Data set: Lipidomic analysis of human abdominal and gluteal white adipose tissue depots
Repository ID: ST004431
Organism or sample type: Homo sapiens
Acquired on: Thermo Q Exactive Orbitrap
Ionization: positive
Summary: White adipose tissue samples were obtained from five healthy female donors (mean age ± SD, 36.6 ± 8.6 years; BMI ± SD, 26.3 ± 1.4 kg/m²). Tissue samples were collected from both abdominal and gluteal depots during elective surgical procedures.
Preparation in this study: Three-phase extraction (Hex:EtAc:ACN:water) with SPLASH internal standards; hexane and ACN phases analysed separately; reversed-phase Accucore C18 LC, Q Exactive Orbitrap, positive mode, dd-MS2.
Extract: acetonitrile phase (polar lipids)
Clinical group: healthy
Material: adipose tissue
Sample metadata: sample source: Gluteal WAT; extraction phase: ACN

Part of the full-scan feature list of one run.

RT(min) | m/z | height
5.56 | 503.8881 | 3.9e5
5.56 | 950.6372 | 3.8e5
5.56 | 524.4535 | 3.6e5
5.56 | 1124.8268 | 1.6e5
5.56 | 798.5958 | 9.2e4
5.56 | 644.4958 | 5.3e4
5.61 | 454.2936 | 5.6e5
5.61 | 450.3589 | 2.9e5
5.61 | 1080.8004 | 2.0e5
5.61 | 389.5891 | 1.4e5
5.61 | 561.3650 | 1.1e5
5.61 | 773.4848 | 8.3e4
5.65 | 480.4272 | 4.7e5
5.65 | 1036.7740 | 2.8e5
5.65 | 261.1491 | 1.7e5
5.65 | 413.2445 | 8.8e4
5.65 | 354.8951 | 8.1e4
5.65 | 490.8706 | 6.0e4
5.69 | 357.1478 | 5.0e5
5.69 | 371.1635 | 4.0e5
5.69 | 266.1733 | 3.8e5
5.69 | 816.5740 | 3.7e5
5.69 | 840.6577 | 3.6e5
5.69 | 812.5433 | 2.8e5
5.69 | 845.6135 | 2.6e5
5.69 | 343.1323 | 2.3e5
5.69 | 481.2555 | 2.1e5
5.69 | 425.1353 | 2.1e5
5.69 | 439.1515 | 1.7e5
5.69 | 391.2587 | 1.7e5
5.69 | 814.5598 | 1.6e5
5.69 | 310.3111 | 1.4e5
5.69 | 365.2784 | 1.3e5
5.69 | 688.4999 | 1.3e5
5.69 | 507.3672 | 1.1e5
5.69 | 518.4063 | 1.0e5
5.69 | 257.1001 | 8.1e4
5.69 | 493.1232 | 8.0e4
5.69 | 287.1492 | 7.3e4
5.69 | 411.1729 | 7.0e4
5.74 | 788.5448 | 5.2e5
5.74 | 992.7474 | 4.3e5
5.74 | 659.2886 | 1.3e5
5.74 | 432.3328 | 8.6e4
5.74 | 584.3813 | 8.3e4
5.74 | 260.1579 | 8.3e4
5.74 | 300.2175 | 7.5e4
5.74 | 277.2168 | 7.3e4
5.78 | 259.1910 | 4.2e5
5.78 | 436.4006 | 3.4e5
5.78 | 767.3894 | 3.2e5
5.78 | 783.5756 | 2.2e5
5.78 | 640.8960 | 1.6e5
5.83 | 948.7215 | 4.1e5
5.83 | 402.3586 | 3.6e5
5.83 | 504.3893 | 2.5e5
5.83 | 439.3156 | 1.6e5
5.83 | 474.3801 | 1.4e5
5.83 | 281.1748 | 7.5e4
5.83 | 562.8190 | 6.7e4
5.87 | 461.3645 | 5.6e5
5.87 | 510.3926 | 5.5e5
5.87 | 904.6949 | 5.2e5
5.87 | 498.3012 | 4.5e5
5.87 | 521.3784 | 4.1e5
5.87 | 412.8084 | 2.6e5
5.87 | 519.3601 | 1.9e5
5.87 | 405.3009 | 9.9e4
5.87 | 279.1807 | 7.8e4
5.87 | 490.3461 | 7.2e4
5.87 | 470.3504 | 6.9e4
5.87 | 301.2937 | 6.3e4
5.91 | 412.3065 | 3.0e5
5.91 | 823.6048 | 3.0e5
5.91 | 829.6180 | 2.8e5
5.91 | 824.6625 | 1.7e5
5.91 | 375.3476 | 1.2e5
5.91 | 427.2825 | 9.1e4
5.96 | 458.4213 | 3.9e5
5.96 | 298.3110 | 2.4e5
5.96 | 392.3741 | 1.9e5
5.96 | 560.8733 | 7.7e4
6.00 | 481.2854 | 4.2e5
6.00 | 397.3198 | 1.8e5
6.00 | 419.3323 | 1.5e5
6.00 | 427.2658 | 1.1e5
6.00 | 492.8855 | 1.1e5
6.00 | 482.8569 | 5.5e4
6.05 | 478.1793 | 2.9e5
6.05 | 460.3072 | 2.2e5
6.05 | 640.3946 | 2.2e5
6.05 | 371.1020 | 1.5e5
6.05 | 322.1864 | 6.8e4
6.05 | 378.9015 | 5.8e4
6.05 | 270.3162 | 5.3e4
6.05 | 306.2434 | 5.2e4
6.09 | 336.3267 | 2.1e5
6.09 | 497.2594 | 1.3e5
6.09 | 336.1294 | 6.4e4
6.09 | 623.4535 | 5.2e4
